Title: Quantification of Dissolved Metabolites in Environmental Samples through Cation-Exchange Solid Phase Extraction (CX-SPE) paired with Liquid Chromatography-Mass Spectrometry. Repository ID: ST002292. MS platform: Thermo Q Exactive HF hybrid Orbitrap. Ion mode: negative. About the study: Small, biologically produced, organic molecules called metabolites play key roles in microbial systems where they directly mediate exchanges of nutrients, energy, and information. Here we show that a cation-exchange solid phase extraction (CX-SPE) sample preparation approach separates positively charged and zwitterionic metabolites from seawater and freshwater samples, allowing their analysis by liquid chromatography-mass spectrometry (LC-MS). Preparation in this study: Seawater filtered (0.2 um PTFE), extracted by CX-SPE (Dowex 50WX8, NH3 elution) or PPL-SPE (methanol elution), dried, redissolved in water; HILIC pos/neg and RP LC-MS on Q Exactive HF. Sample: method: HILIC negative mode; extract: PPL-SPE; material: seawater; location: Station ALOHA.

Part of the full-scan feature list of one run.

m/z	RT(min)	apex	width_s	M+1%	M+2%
370.864	14.56	3.8e4	15	-	-
150.962	14.57	4.3e4	20	-	-
122.024	14.57	3.9e4	50	-	-
313.932	14.57	3.9e4	16	-	-
214.081	14.59	1.7e5	4	-	-
61.005	14.59	3.8e4	8	-	-
139.062	14.59	3.8e4	30	-	-
264.899	14.60	1.1e5	19	-	-
204.089	14.60	7.8e4	37	-	-
283.639	14.60	6.1e4	725	-	-
244.084	14.60	3.9e4	32	-	-
288.950	14.62	2.1e5	23	16	-
159.030	14.62	6.6e4	35	-	-
242.105	14.62	6.0e4	50	-	-
252.101	14.62	4.9e4	19	-	-
181.052	14.62	4.7e4	24	-	-
131.061	14.62	4.5e4	20	-	-
93.020	14.62	4.2e4	16	-	-
110.969	14.62	4.1e4	20	-	-
110.071	14.62	3.8e4	77	-	-
108.045	14.62	3.8e4	64	-	-
125.899	14.64	7.5e4	17	-	-
287.954	14.65	5.4e4	23	-	-
92.050	14.67	1.6e5	353	-	-
330.871	14.67	6.8e4	17	-	-
93.045	14.67	4.8e4	32	-	-
224.906	14.70	1.9e5	19	-	-
76.990	14.70	4.6e4	76	-	-
227.105	14.72	4.7e4	41	-	-
89.990	14.72	4.4e4	14	-	-
168.077	14.72	4.1e4	62	-	-
76.003	14.74	1.0e5	7	-	-
154.062	14.74	5.1e4	15	-	-
121.059	14.75	5.1e4	31	-	-
123.038	14.75	4.3e4	31	-	-
212.018	14.77	5.6e4	130	-	-
118.998	14.77	4.2e4	45	-	-
397.115	14.77	3.8e4	31	-	-
210.972	14.78	1.5e5	23	-	-
262.954	14.78	1.1e5	9	-	-
238.892	14.80	2.3e5	19	-	-
243.088	14.80	9.6e4	16	-	-
200.986	14.80	6.0e4	48	-	-
140.071	14.80	4.6e4	24	-	-
285.062	14.80	4.4e4	21	-	-
341.089	14.80	4.3e4	30	-	-
209.976	14.80	3.9e4	26	-	-
245.067	14.82	6.5e4	19	-	-
399.094	14.82	3.8e4	16	-	-
385.115	14.82	3.7e4	10	-	-
203.056	14.83	1.6e5	17	-	-
270.939	14.83	1.5e5	8	-	-
456.809	14.83	1.2e5	14	-	-
212.131	14.83	5.9e4	52	-	-
227.397	14.83	5.7e4	13	-	-
164.065	14.83	5.7e4	33	-	-
216.897	14.83	4.7e4	12	-	-
359.099	14.83	4.7e4	16	-	-
252.983	14.83	4.2e4	9	-	-
108.032	14.83	4.1e4	27	-	-
598.739	14.83	3.8e4	5	-	-
138.970	14.85	2.4e5	12	-	-
151.051	14.85	1.1e5	4	-	-
237.090	14.85	9.9e4	9	-	-
218.944	14.85	8.6e4	10	-	-
273.062	14.85	7.6e4	17	-	-
314.878	14.85	7.3e4	13	-	-
177.041	14.85	7.3e4	7	-	-
684.973	14.85	6.2e4	9	-	-
369.083	14.85	5.7e4	19	-	-
199.098	14.85	5.6e4	9	-	-
343.068	14.85	5.4e4	20	-	-
232.884	14.85	5.0e4	11	-	-
156.939	14.85	5.0e4	15	-	-
385.079	14.85	4.9e4	13	-	-
373.078	14.85	4.8e4	11	-	-
135.038	14.85	4.5e4	20	-	-
201.041	14.85	4.5e4	15	-	-
356.100	14.85	4.2e4	10	-	-
119.043	14.85	4.0e4	34	-	-
343.104	14.85	3.9e4	31	-	-
122.054	14.85	3.8e4	33	-	-
218.905	14.86	1.2e5	14	-	-
409.002	14.86	1.1e5	11	-	-
195.927	14.86	9.6e4	8	-	-
287.078	14.86	7.0e4	19	-	-
96.713	14.86	5.8e4	9	-	-
158.016	14.86	5.8e4	19	-	-
357.084	14.86	5.2e4	20	-	-
97.207	14.86	5.2e4	12	-	-
112.014	14.86	4.8e4	16	-	-
180.942	14.86	4.7e4	13	-	-
61.009	14.86	4.4e4	28	-	-
261.062	14.86	4.0e4	15	-	-
254.919	14.86	4.0e4	8	-	-
61.017	14.88	2.4e5	6	-	-
176.933	14.88	1.1e5	8	-	-
227.394	14.88	4.7e4	56	-	-
254.912	14.90	1.3e5	11	-	-
120.937	14.90	1.3e5	15	-	-
